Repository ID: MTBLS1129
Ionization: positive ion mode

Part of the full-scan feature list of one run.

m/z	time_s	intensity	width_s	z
203.223	16	2.8e5	2	-
129.135	16	7.2e4	3	1
110.006	18	3.2e5	2	1
128.017	18	2.3e5	2	-
241.999	18	1.5e5	1	1
223.987	18	8.9e4	1	1
123.037	18	7.1e4	2	1
130.085	19	3.1e5	1	1
147.111	19	7.8e4	1	-
223.023	20	2.6e5	1	-
207.050	20	2.2e5	1	-
358.999	20	1.3e5	1	1
191.075	20	1.1e5	1	1
343.025	20	1.0e5	1	1
122.924	20	1.8e5	1	-
258.896	20	1.6e5	1	-
478.836	20	1.2e5	1	-
206.885	20	1.1e5	1	-
494.809	20	9.4e4	1	-
410.846	20	9.1e4	1	-
190.911	20	8.6e4	1	-
462.861	20	6.9e4	1	-
251.029	20	1.7e5	1	-
235.056	20	1.5e5	2	-
296.065	21	4.3e5	1	1
222.028	21	1.6e5	1	-
104.106	21	1.3e6	2	1
175.119	21	1.0e6	2	1
203.049	21	1.3e5	1	-
206.053	21	8.3e4	1	-
280.092	21	7.4e4	1	-
184.072	22	2.0e6	1	1
258.110	22	1.1e6	1	1
291.129	22	8.3e4	1	-
162.111	22	1.2e6	2	1
130.048	22	2.8e5	1	1
148.058	22	8.4e4	2	1
118.086	22	3.8e5	2	1
98.983	22	2.5e5	2	-
365.107	22	6.6e4	2	-
287.242	23	3.2e5	1	1
203.147	23	3.2e5	2	1
132.192	23	9.2e4	2	-
90.053	23	9.0e4	2	1
465.052	23	8.8e4	2	1
146.115	23	6.9e4	1	-
427.095	23	2.6e5	2	1
116.069	23	1.4e5	2	1
144.099	23	2.6e5	2	1
134.116	23	2.4e5	2	1
160.131	24	1.2e5	2	1
204.123	25	4.1e5	3	1
177.957	26	1.1e5	9	-
125.983	31	7.9e4	6	-
214.917	31	1.2e6	1	-
84.958	31	1.1e6	1	-
113.036	33	1.2e5	1	-
219.020	33	1.6e5	2	1
174.992	33	1.5e5	3	1
169.037	34	2.1e5	2	-
204.126	34	8.6e5	2	1
123.056	34	1.1e6	2	1
133.033	35	2.1e5	2	-
150.059	35	8.2e4	2	1
137.049	36	3.9e6	3	1
159.027	36	2.2e5	3	1
220.999	36	1.7e5	3	1
119.036	36	1.1e5	3	-
137.320	36	9.7e4	3	-
153.041	41	9.7e5	3	1
348.071	41	1.2e5	3	1
248.149	43	7.7e4	5	1
202.181	45	1.7e5	4	1
329.031	50	1.2e5	5	1
267.059	51	2.6e5	3	1
136.076	52	5.2e5	3	1
165.055	52	3.7e5	4	1
182.084	52	3.1e5	3	1
123.044	52	2.1e5	3	1
119.051	52	2.0e5	3	1
147.044	52	1.4e5	3	1
132.102	60	9.3e4	4	1
216.053	60	7.8e4	3	-
214.917	61	1.2e6	1	-
84.958	61	1.1e6	1	-
344.875	61	2.1e5	1	-
232.927	61	1.2e5	3	-
298.042	61	1.2e5	1	1
279.094	61	7.1e4	1	-
307.084	63	1.1e5	4	2
268.107	75	2.4e5	4	-
268.103	75	2.5e5	5	1
136.062	75	8.3e4	4	1
152.058	88	1.8e5	5	-
291.070	88	4.7e5	7	-
137.047	89	1.2e6	5	1
559.152	89	5.1e5	4	1
307.045	90	1.2e5	8	-
214.917	91	1.1e6	1	-
84.959	91	1.0e6	1	1
186.921	91	2.2e5	1	-
232.927	91	1.1e5	1	-
298.042	91	1.0e5	1	-
214.091	97	7.1e4	78	-
173.078	100	9.1e4	4	1
143.998	104	1.4e5	52	1
166.086	114	5.9e5	3	1
250.038	114	6.8e4	3	1
120.083	114	3.1e6	3	1
103.055	114	7.5e5	3	1
118.066	114	8.3e4	2	-
95.049	114	8.3e4	3	1
120.336	114	7.2e4	2	-
320.096	116	2.5e5	2	1
488.235	118	7.4e4	2	1
214.917	121	1.2e6	1	-
84.959	121	1.1e6	1	-
186.922	121	2.4e5	2	-
298.041	121	9.4e4	1	-
279.094	121	7.6e4	1	-
172.073	126	5.9e5	2	1
128.046	126	1.3e5	2	-
217.104	127	6.4e5	2	1
230.141	128	8.6e4	3	1
384.116	128	8.5e4	2	1
267.169	131	1.6e5	2	-
232.154	133	1.8e5	2	1
315.148	133	9.5e4	2	-
297.169	133	7.0e4	2	2
365.211	134	2.2e5	2	2
261.130	138	2.4e5	2	1
188.071	140	2.4e6	2	1
146.060	140	3.6e5	2	1
144.081	140	2.0e5	2	1
118.066	140	1.9e5	2	1
205.097	140	9.2e4	2	1
170.060	140	7.1e4	2	1
143.998	144	7.0e4	40	1
305.158	146	1.3e5	2	1
214.917	151	1.1e6	1	-
84.958	151	9.6e5	1	-
186.921	151	2.1e5	1	-
344.876	151	2.0e5	2	-
232.927	151	1.1e5	1	-
125.987	151	1.7e5	65	-
510.585	152	3.6e5	2	3
349.184	154	1.1e5	2	-
710.083	156	1.2e5	2	-
710.226	156	9.6e4	2	-
709.941	156	1.2e5	2	-
828.092	156	8.3e4	2	-
709.793	156	7.7e4	2	-
316.212	157	2.4e5	2	1
652.808	157	7.9e4	2	2
393.211	160	7.5e4	1	1
543.616	161	1.0e5	2	3
432.282	165	7.2e4	2	1
397.231	167	7.6e4	2	2
476.305	170	6.8e4	2	1
235.181	171	1.2e5	2	1
393.204	173	2.3e5	2	2
393.456	173	2.0e5	2	-
523.932	173	1.1e5	2	3
520.803	173	7.1e4	2	2
214.917	181	1.2e6	1	-
84.959	181	1.0e6	1	-
186.921	181	2.2e5	1	-
232.927	181	1.1e5	1	-
470.761	187	9.2e4	2	2
182.191	190	3.0e5	2	1
425.190	204	9.6e5	2	1
447.171	204	1.5e5	2	1
214.917	211	1.0e6	1	-
84.959	211	9.5e5	1	-
186.922	211	1.9e5	2	-
344.876	211	1.9e5	1	-
232.927	211	9.3e4	1	-
218.212	213	1.2e5	2	1
233.077	217	1.3e5	3	1
125.985	220	1.7e5	60	-
734.466	232	1.6e6	3	1
576.375	232	3.6e5	2	1
756.450	232	3.3e5	2	1
415.169	237	1.4e5	2	1
214.917	241	1.0e6	1	-
84.958	241	9.9e5	1	-
683.183	241	7.4e4	2	2
551.141	241	6.8e4	3	-
695.427	242	7.3e4	2	-
684.421	242	6.7e4	2	-
560.147	242	6.5e4	2	-
559.953	242	1.0e5	2	-
694.190	242	8.2e4	2	-
559.750	242	7.8e4	3	-
558.957	242	7.3e4	2	-
568.752	242	1.4e5	2	-
567.766	242	1.2e5	2	-
568.556	242	1.0e5	2	-
568.956	242	1.0e5	2	-
705.196	242	1.0e5	2	-
706.435	242	8.4e4	2	-
569.747	242	8.4e4	2	-
567.961	242	7.9e4	3	-
567.562	242	7.1e4	2	-
569.953	242	7.0e4	2	-
704.945	242	6.8e4	2	2
569.544	242	6.6e4	2	-
576.773	243	1.1e5	2	-
715.951	243	8.0e4	2	2
577.962	243	6.6e4	2	-
717.189	243	6.5e4	2	2
577.559	243	1.8e5	2	-
576.567	243	1.4e5	2	-
577.361	243	1.4e5	2	-
578.553	243	1.2e5	2	-
716.204	243	1.1e5	2	-
717.442	243	9.6e4	2	-
576.370	243	9.1e4	2	-
578.355	243	7.8e4	2	-
578.759	243	7.1e4	2	-
586.365	243	2.2e5	2	-
585.375	243	1.7e5	2	-
586.166	243	1.5e5	2	-
586.564	243	1.5e5	2	-
585.573	243	1.4e5	2	-
587.359	243	1.3e5	2	-
727.208	243	1.2e5	2	2
728.447	243	1.1e5	2	-
585.177	243	9.9e4	2	-
587.559	243	9.0e4	2	-
587.160	243	8.6e4	2	-
726.957	243	7.9e4	2	2
586.770	243	7.3e4	2	-
728.199	243	7.0e4	2	2
594.180	243	1.9e5	2	-
595.372	243	1.7e5	2	-
594.381	243	1.4e5	2	-
738.215	243	1.2e5	2	2
596.365	243	8.7e4	2	-
739.204	243	8.2e4	2	2
595.573	243	7.8e4	2	-
737.961	243	7.7e4	2	2
595.168	244	2.4e5	2	1
594.969	244	1.7e5	2	-
593.980	244	1.2e5	2	-
739.453	244	1.1e5	2	-
595.963	244	9.9e4	2	-
603.976	244	2.7e5	2	-
602.986	244	2.1e5	2	-
603.774	244	1.9e5	2	-
603.187	244	1.7e5	2	-
604.968	244	1.6e5	2	-
749.218	244	1.5e5	2	-
602.785	244	1.4e5	2	-
750.462	244	1.3e5	2	-
605.170	244	1.3e5	2	-
613.180	244	1.2e5	2	-
604.766	244	1.1e5	2	-
750.207	244	9.2e4	2	2
604.374	244	9.0e4	3	1
748.971	244	8.8e4	2	2
603.387	244	8.6e4	2	-
612.187	244	8.2e4	2	-
612.784	244	3.1e5	2	-
611.792	244	2.6e5	2	-
612.978	244	2.3e5	2	1
612.581	244	2.2e5	2	-
611.993	244	1.9e5	2	-
613.777	244	1.7e5	2	-
604.175	244	1.5e5	2	-
760.225	244	1.4e5	2	2
611.588	244	1.4e5	2	-
761.466	244	1.3e5	2	-
613.574	244	1.3e5	2	-
759.977	244	9.1e4	2	2
761.220	244	8.3e4	2	2
609.374	244	7.8e4	2	-
614.174	244	7.3e4	1	-
762.709	244	7.0e4	2	-
614.760	244	6.6e4	2	-
621.588	245	2.9e5	2	-
620.599	245	2.8e5	2	-
621.789	245	2.2e5	2	-
620.792	245	2.2e5	2	-
622.578	245	1.8e5	2	-
620.395	245	1.6e5	2	-
771.233	245	1.5e5	2	-
772.471	245	1.3e5	2	-
621.986	245	1.3e5	2	-
620.996	245	1.1e5	2	-
770.984	245	9.8e4	2	2
772.221	245	8.3e4	2	2
617.188	245	8.1e4	2	-
621.384	245	2.1e5	2	-
622.782	245	1.5e5	2	-
783.479	245	1.2e5	2	1
630.793	245	1.1e5	2	-
629.803	245	9.2e4	2	-
630.392	245	2.8e5	2	-
629.399	245	2.5e5	2	-
630.588	245	2.1e5	2	1
630.188	245	2.1e5	2	1
629.603	245	2.0e5	2	-
629.201	245	1.5e5	2	-
782.240	245	1.4e5	2	2
528.165	245	9.2e4	2	3
528.334	245	8.8e4	2	3
781.989	245	8.5e4	2	2
783.228	245	8.5e4	2	2
625.993	245	7.9e4	1	-
634.797	245	7.2e4	2	-
639.198	246	2.7e5	2	-
638.206	246	2.4e5	2	-
639.395	246	2.0e5	2	1
638.406	246	1.9e5	2	-
638.997	246	1.7e5	2	-
640.190	246	1.6e5	2	-
535.669	246	1.3e5	2	-
638.003	246	1.3e5	2	-
793.249	246	1.3e5	2	2
794.481	246	1.2e5	2	-
639.991	246	1.2e5	2	-
638.607	246	1.0e5	2	-
536.495	246	1.0e5	2	-
639.598	246	9.8e4	2	-
529.163	246	8.2e4	3	1
792.996	246	7.9e4	2	2
536.332	246	7.8e4	2	3
648.002	246	2.6e5	2	-
647.011	246	2.4e5	2	-
648.204	246	2.0e5	2	-
647.800	246	2.0e5	2	1
647.212	246	1.9e5	2	-
648.997	246	1.6e5	2	-
543.005	246	1.4e5	2	-
804.255	246	1.3e5	2	2
646.810	246	1.3e5	2	-
805.489	246	1.3e5	2	-
649.197	246	1.2e5	2	-
543.834	246	1.1e5	2	3
543.666	246	9.6e4	2	3
805.240	246	8.3e4	2	2
535.499	246	7.8e4	2	3
643.603	246	7.2e4	2	-
532.661	246	6.5e4	2	3
656.809	246	2.4e5	2	1
657.009	246	2.0e5	2	1
656.014	246	1.8e5	2	-
550.342	246	1.5e5	2	3
551.174	246	1.4e5	2	-
657.208	246	1.3e5	2	-
815.262	246	1.2e5	2	2
655.615	246	1.1e5	2	-
816.502	246	1.1e5	2	-
648.404	246	1.0e5	3	-
542.837	246	9.7e4	2	3
816.749	246	8.5e4	2	-
647.413	246	8.4e4	2	-
540.170	246	7.7e4	2	-
815.007	246	7.6e4	2	2
804.003	246	7.4e4	3	2
544.666	246	7.1e4	2	1
546.678	246	7.0e4	2	-
554.181	246	6.8e4	2	-
655.815	247	2.1e5	2	-
656.610	247	1.6e5	2	-
550.177	247	1.2e5	3	3
657.603	247	1.1e5	2	-
665.024	247	1.1e5	2	-
557.032	247	9.8e4	2	-
826.519	247	9.8e4	2	-
826.262	247	9.7e4	2	2
551.005	247	9.2e4	2	3
549.525	247	8.9e4	2	-
549.687	247	8.8e4	2	-
547.336	247	8.1e4	3	3
556.686	247	7.8e4	2	2
559.329	247	7.3e4	2	-
552.167	247	6.6e4	2	-
665.616	247	2.4e5	1	-
664.623	247	2.2e5	2	-
557.681	247	2.0e5	2	2
673.423	247	1.9e5	2	-
664.823	247	1.7e5	2	-
665.413	247	1.6e5	2	1
558.512	247	1.5e5	2	-
558.676	247	1.4e5	2	2
666.609	247	1.3e5	2	-
664.415	247	1.1e5	2	-
565.350	247	1.1e5	2	3
827.503	247	9.1e4	2	2
673.825	247	9.1e4	2	-
554.843	247	8.2e4	2	-
558.018	247	7.6e4	2	-
554.677	247	7.6e4	2	-
661.210	247	7.0e4	2	-
555.680	247	6.6e4	2	-
667.593	247	6.5e4	2	-
674.420	247	2.3e5	2	-
565.020	247	2.2e5	2	-
